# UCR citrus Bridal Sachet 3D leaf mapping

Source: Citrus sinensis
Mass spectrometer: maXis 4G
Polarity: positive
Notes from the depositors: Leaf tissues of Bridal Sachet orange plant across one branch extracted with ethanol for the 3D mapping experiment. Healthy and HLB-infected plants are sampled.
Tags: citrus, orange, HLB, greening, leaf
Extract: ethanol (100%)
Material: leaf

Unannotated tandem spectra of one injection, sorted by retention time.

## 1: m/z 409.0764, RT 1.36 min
mass Int.
105.028 8
136.062 15
143.003 4
145.026 14
146.033 5
151.100 5
162.056 16
163.053 5
164.051 5
175.107 6
177.055 39
178.052 7
191.924 6
199.037 20
201.048 4
202.108 4
203.112 6
203.944 5
218.065 7
223.090 6
233.027 34
234.039 9
252.005 7
259.113 6
260.117 7
261.117 6
263.004 4
269.125 5
281.978 5
332.135 7
357.087 4
368.064 4
406.155 5
407.152 8
407.184 30
409.078 100

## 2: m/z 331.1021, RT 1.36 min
mass Int.
83.049 13
91.052 23
97.026 16
101.020 10
105.030 100
123.042 28
130.085 17
131.076 10
144.041 11
147.022 13
151.112 21
152.117 14
153.015 16
153.127 24
155.056 11
156.077 12
161.026 11
191.056 10
197.063 11
207.029 10
215.023 15
219.120 11
224.970 18
224.990 13
236.039 10
251.048 15
257.076 12
285.010 15
293.195 15
297.044 10
297.067 33
298.060 24
311.199 16
314.103 12
314.140 13
331.104 34

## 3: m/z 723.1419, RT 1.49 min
mass Int.
130.053 3
144.981 2
145.027 7
147.046 2
162.018 2
177.056 36
178.057 3
199.034 7
200.046 2
233.033 9
259.109 7
260.116 2
277.094 3
297.060 2
308.093 2
317.066 2
337.056 29
338.056 2
338.128 2
361.125 2
363.153 2
373.179 5
373.207 2
374.079 3
406.174 7
408.185 3
409.076 100
410.080 21
410.466 2
414.103 2
442.012 3
546.046 3
549.068 3
564.217 3

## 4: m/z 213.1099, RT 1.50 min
mass Int.
85.022 2
115.073 2
147.039 2
149.098 2
166.091 2
169.066 2
177.056 3
178.152 2
195.122 5
203.073 3
213.109 100

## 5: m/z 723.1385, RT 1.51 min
mass Int.
131.044 4
145.062 3
149.021 3
155.101 3
163.035 3
177.055 33
190.989 3
195.057 3
199.034 12
205.068 3
208.090 3
215.022 5
217.042 3
219.126 3
223.138 4
233.029 34
259.113 23
260.111 5
286.121 4
306.083 3
309.095 3
333.130 4
337.054 23
337.110 4
352.073 3
361.004 3
377.100 4
387.126 4
406.062 3
406.168 23
408.154 5
409.075 100
410.088 20
411.089 4
415.126 5
560.097 4

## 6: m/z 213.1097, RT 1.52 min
mass Int.
84.956 2
125.981 1
135.111 2
159.050 2
189.040 2
195.129 2
196.080 2
196.125 2
213.109 100

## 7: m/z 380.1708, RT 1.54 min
mass Int.
109.099 6
125.056 8
133.077 7
137.101 5
153.054 6
159.032 6
167.102 7
174.092 21
175.091 6
177.054 18
179.018 6
190.091 6
191.068 7
193.057 9
195.054 6
200.102 10
202.095 5
209.031 9
210.087 6
218.114 47
219.014 6
219.121 9
220.094 8
226.076 6
232.063 5
251.967 6
269.043 6
270.111 6
323.062 5
324.656 6
325.009 6
336.141 8
337.059 10
378.140 11
378.184 8
380.170 100

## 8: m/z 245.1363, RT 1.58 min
mass Int.
86.095 6
93.062 5
98.971 6
105.031 15
116.981 5
117.066 4
120.078 6
125.020 5
145.034 4
156.065 13
162.991 4
177.033 9
190.960 5
203.079 8
215.150 4
243.128 4
245.138 100

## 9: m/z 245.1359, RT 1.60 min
mass Int.
86.074 10
86.093 53
103.032 6
114.957 12
129.067 6
138.063 10
144.043 9
149.012 6
159.004 12
175.074 6
177.049 6
190.987 6
194.003 6
195.012 7
202.054 10
237.061 9
245.138 100

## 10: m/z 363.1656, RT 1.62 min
mass Int.
89.047 3
105.067 3
107.084 3
116.011 4
116.070 5
120.079 6
123.114 7
125.056 2
125.091 3
138.085 3
139.111 3
162.126 4
167.111 4
177.052 3
179.084 3
193.068 4
205.124 7
207.060 3
208.056 3
218.102 3
219.149 13
223.137 3
235.075 5
240.029 4
247.148 5
305.161 12
306.149 3
320.134 3
331.135 3
344.178 3
346.259 6
347.121 5
347.162 3
361.148 7
361.218 3
363.165 100

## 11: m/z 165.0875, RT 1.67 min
mass Int.
125.987 4
129.009 9
131.073 7
131.094 3
137.097 8
146.008 11
165.084 100

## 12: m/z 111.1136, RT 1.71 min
mass Int.
86.999 7
93.067 4
96.006 7
111.114 100

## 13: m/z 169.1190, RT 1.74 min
mass Int.
97.064 5
99.032 5
123.076 8
126.039 7
151.098 6
152.078 4
169.118 100

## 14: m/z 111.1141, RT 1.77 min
mass Int.
77.994 6
78.995 2
83.080 5
86.866 3
87.000 77
88.002 4
88.022 2
90.945 2
96.005 46
97.006 23
98.002 6
99.010 14
99.944 2
106.010 6
109.016 2
111.114 100

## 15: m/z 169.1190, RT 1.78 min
mass Int.
79.050 3
81.055 2
107.083 6
111.079 3
111.111 2
127.072 4
139.029 3
151.070 3
153.092 4
169.119 100

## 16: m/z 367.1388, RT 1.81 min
mass Int.
86.087 2
127.002 11
136.075 2
145.028 3
145.061 2
147.043 5
162.135 2
163.112 2
175.027 2
176.951 2
177.055 2
177.109 2
179.146 2
201.130 2
207.066 8
217.058 2
223.129 2
253.110 2
254.120 2
263.126 39
264.129 4
264.156 3
267.103 3
278.025 2
281.144 2
284.127 2
286.055 2
299.118 3
305.117 3
305.136 4
325.120 2
334.055 4
335.066 2
348.275 3
361.161 2
367.139 100

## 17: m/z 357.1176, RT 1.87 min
mass Int.
112.081 4
123.074 4
145.050 4
147.059 5
149.057 4
150.094 5
153.085 4
171.082 5
174.918 6
177.112 4
179.029 4
181.034 4
185.113 4
193.049 7
197.120 4
207.058 4
207.122 5
208.058 4
223.006 5
226.091 6
227.067 5
235.115 9
235.152 5
252.997 5
253.095 4
257.133 4
262.019 8
281.083 5
293.093 4
313.127 13
321.065 6
330.983 4
341.219 13
342.122 5
355.264 4
357.117 100

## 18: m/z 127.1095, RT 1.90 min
mass Int.
81.068 8
83.079 6
84.959 6
96.029 6
109.064 9
109.097 71
110.102 14
127.109 100

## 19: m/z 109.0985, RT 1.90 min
mass Int.
81.064 9
87.001 13
96.004 5
109.098 100

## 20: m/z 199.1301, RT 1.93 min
mass Int.
83.044 5
95.085 6
98.973 7
101.058 6
107.087 8
107.947 5
141.064 8
142.086 6
151.977 3
165.122 5
169.953 7
199.131 100

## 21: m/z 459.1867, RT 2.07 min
mass Int.
127.035 26
133.085 25
134.099 11
147.045 23
150.099 10
152.109 15
156.010 10
156.090 11
160.078 12
161.083 18
167.106 9
173.122 10
175.040 9
175.147 21
177.112 30
179.050 14
182.085 10
209.157 13
212.133 10
227.094 10
247.081 9
285.027 10
303.093 9
310.200 11
359.092 10
380.094 10
385.166 11
390.091 10
413.185 18
414.200 11
415.194 69
415.263 26
456.791 12
457.174 49
457.238 20
459.182 100

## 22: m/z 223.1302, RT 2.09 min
mass Int.
97.026 10
105.070 10
125.051 13
133.085 7
141.097 9
151.071 13
157.975 10
179.072 9
181.089 9
198.005 5
200.971 7
203.092 9
207.140 7
221.122 9
223.130 100

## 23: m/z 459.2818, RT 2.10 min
mass Int.
87.040 6
89.057 66
90.059 7
105.015 5
127.016 6
131.065 5
133.085 57
134.087 6
147.065 5
159.100 6
175.104 12
177.111 37
178.114 13
179.137 7
186.104 6
191.026 5
209.156 6
221.141 19
265.163 15
283.119 6
283.175 6
296.152 6
309.190 12
327.203 6
355.106 5
363.103 6
365.132 5
373.177 6
415.195 32
415.253 7
416.209 9
441.260 6
444.366 16
457.167 28
457.242 9
459.283 100

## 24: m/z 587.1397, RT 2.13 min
mass Int.
152.069 6
165.017 6
168.083 6
173.042 6
177.055 11
199.033 7
199.070 7
200.047 9
237.030 7
241.095 9
262.117 8
286.022 6
305.037 6
310.920 6
315.140 6
320.251 7
393.147 8
393.205 8
405.040 12
405.087 7
423.202 8
433.105 6
437.085 19
447.180 7
455.101 10
505.255 10
509.439 8
538.647 9
584.172 9
584.236 6
584.624 16
585.155 8
585.208 7
585.273 15
585.337 6
587.141 100

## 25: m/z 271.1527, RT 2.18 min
mass Int.
125.062 2
127.106 1
129.047 1
133.098 1
140.041 1
141.070 1
142.008 2
163.057 2
172.087 1
187.148 1
201.081 1
202.090 2
211.769 2
213.070 1
215.060 1
219.091 2
226.089 1
229.074 3
233.075 1
235.213 1
237.167 1
245.091 2
247.036 2
247.085 15
247.760 1
252.074 1
252.089 2
253.132 1
265.102 1
269.137 1
269.208 1
271.152 100

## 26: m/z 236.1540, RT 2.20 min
mass Int.
107.080 2
121.056 5
130.999 4
131.085 5
136.067 5
138.060 4
145.070 12
145.096 3
147.067 3
149.010 3
157.006 3
161.081 4
164.093 5
166.089 2
172.816 3
173.050 6
173.100 100
183.070 5
187.089 2
194.071 3
199.041 4
201.083 6
205.076 3
207.056 2
219.087 13
220.079 3
220.109 4
236.153 15

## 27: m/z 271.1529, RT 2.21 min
mass Int.
120.088 1
128.058 1
130.997 1
138.119 1
145.017 2
151.105 1
163.033 1
165.022 1
166.999 1
173.013 1
173.046 1
177.049 1
191.026 2
201.079 1
219.090 2
226.057 2
230.074 1
232.037 1
237.102 1
246.956 1
247.085 7
249.093 1
252.099 3
252.996 1
258.082 1
265.096 2
266.099 1
271.153 100

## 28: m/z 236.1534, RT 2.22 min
mass Int.
108.037 9
109.097 7
118.990 7
131.003 6
135.110 5
156.003 8
156.092 4
158.041 9
163.091 5
164.092 18
165.112 7
173.076 8
173.100 100
175.098 8
177.027 6
181.036 4
181.085 7
182.107 6
183.078 6
189.068 4
189.128 6
201.077 7
212.100 10
216.077 8
219.091 30

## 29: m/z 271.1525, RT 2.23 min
mass Int.
117.080 1
123.045 1
127.112 2
153.051 1
153.067 1
157.078 1
159.001 1
180.042 2
190.062 1
193.139 2
197.016 1
199.063 2
209.059 1
213.092 2
215.980 1
229.071 2
239.087 1
241.085 1
247.101 3
251.185 1
252.085 1
255.123 1
265.095 2
268.774 1
271.153 100

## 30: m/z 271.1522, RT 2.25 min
mass Int.
109.022 1
111.077 1
127.111 1
148.055 1
158.999 1
167.108 1
170.996 1
172.046 1
184.049 1
187.030 1
203.094 1
205.001 1
209.053 1
215.097 1
219.087 1
229.075 1
233.072 1
247.057 1
247.085 3
249.111 1
265.091 1
271.152 100

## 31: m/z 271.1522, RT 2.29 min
mass Int.
107.066 1
133.027 1
135.069 1
201.080 1
213.019 1
213.108 1
237.001 1
244.955 1
247.095 1
263.069 1
271.152 100

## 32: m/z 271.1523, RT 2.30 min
mass Int.
176.067 1
196.024 1
271.152 100

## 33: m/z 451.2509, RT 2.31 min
mass Int.
91.046 4
97.056 4
121.098 5
135.060 6
145.048 5
146.052 4
146.068 6
149.097 7
157.094 6
158.996 5
163.079 4
167.105 4
172.140 4
182.077 5
185.090 11
185.113 7
191.077 4
201.111 4
210.090 4
216.068 4
218.078 4
219.018 4
247.005 4
273.151 5
274.109 7
288.166 4
295.063 4
302.098 4
305.169 4
309.831 4
382.112 4
396.185 5
429.190 5
429.690 7
433.167 6
451.255 100

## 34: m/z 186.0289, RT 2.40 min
mass Int.
75.021 24
93.035 15
99.044 42
109.062 23
125.092 16
132.958 25
141.042 28
141.093 51
149.046 17
152.101 17
155.064 21
158.023 42
163.118 15
165.027 24
167.029 100
167.053 62
168.053 52
169.031 54
169.125 30
170.069 27
173.078 21
181.036 24

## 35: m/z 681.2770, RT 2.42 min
mass Int.
122.057 15
137.055 18
149.055 13
151.106 20
155.106 15
159.119 12
173.111 15
174.050 15
175.043 18
177.049 13
195.094 12
207.066 31
214.098 11
247.114 15
256.097 11
259.107 43
285.015 11
292.090 13
298.147 11
301.120 67
313.072 11
319.129 77
319.158 11
320.133 38
337.139 100
338.142 25
345.150 14
346.142 17
355.139 11
395.173 15
451.174 15
526.216 14
541.102 12
543.135 13
562.134 14
679.268 18

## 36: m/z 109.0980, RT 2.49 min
mass Int.
81.066 16
91.051 7
96.005 16
109.098 100

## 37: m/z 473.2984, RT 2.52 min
mass Int.
87.038 12
89.057 58
90.059 7
103.071 100
104.074 7
127.038 11
133.084 76
145.058 7
145.089 8
147.101 65
163.077 8
173.125 9
175.092 9
177.114 21
191.126 27
199.091 9
207.061 11
207.130 14
209.126 8
209.154 17
214.037 8
225.151 7
227.164 39
228.165 8
253.169 12
256.819 9
265.163 8
303.062 9
347.106 8
347.913 7
387.166 8
390.103 8
427.197 10
455.187 11
471.193 13
473.301 61

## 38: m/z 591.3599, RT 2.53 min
mass Int.
89.056 86
109.098 11
131.069 23
133.083 80
135.040 18
136.072 20
145.030 19
150.091 17
164.077 16
175.037 15
177.053 46
177.111 58
219.037 14
263.094 13
265.166 15
278.113 12
281.122 16
283.175 13
287.058 19
313.081 11
315.055 12
326.140 75
395.118 18
409.113 16
435.661 14
460.148 12
470.139 34
554.181 15
555.192 13
571.727 13
572.174 29
573.172 11
588.228 26
589.236 18
589.281 18
591.363 100

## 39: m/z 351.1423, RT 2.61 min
mass Int.
79.050 7
87.041 6
126.999 24
127.036 5
131.081 7
134.025 7
165.086 7
191.051 5
193.143 8
197.077 5
203.067 5
207.061 7
220.010 7
220.055 9
231.046 7
240.056 5
247.091 7
247.134 80
248.134 17
249.124 5
260.045 5
265.143 16
268.031 6
271.059 34
272.067 7
273.036 5
281.100 7
312.100 6
318.073 7
336.239 5
341.073 12
345.027 8
345.135 5
346.021 6
349.198 6
351.143 100

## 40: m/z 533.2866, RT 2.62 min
mass Int.
89.048 4
93.067 12
103.072 9
122.104 4
133.082 12
139.037 4
147.041 4
160.078 8
162.100 4
163.068 4
174.058 4
176.113 4
179.079 4
191.130 6
205.136 11
207.065 11
233.126 4
239.113 4
249.149 5
282.143 5
293.089 4
303.003 4
316.058 4
320.184 4
323.165 4
331.169 4
335.098 7
355.122 6
389.083 5
433.503 4
470.217 5
517.319 21
518.325 6
530.202 5
531.226 5
533.284 100
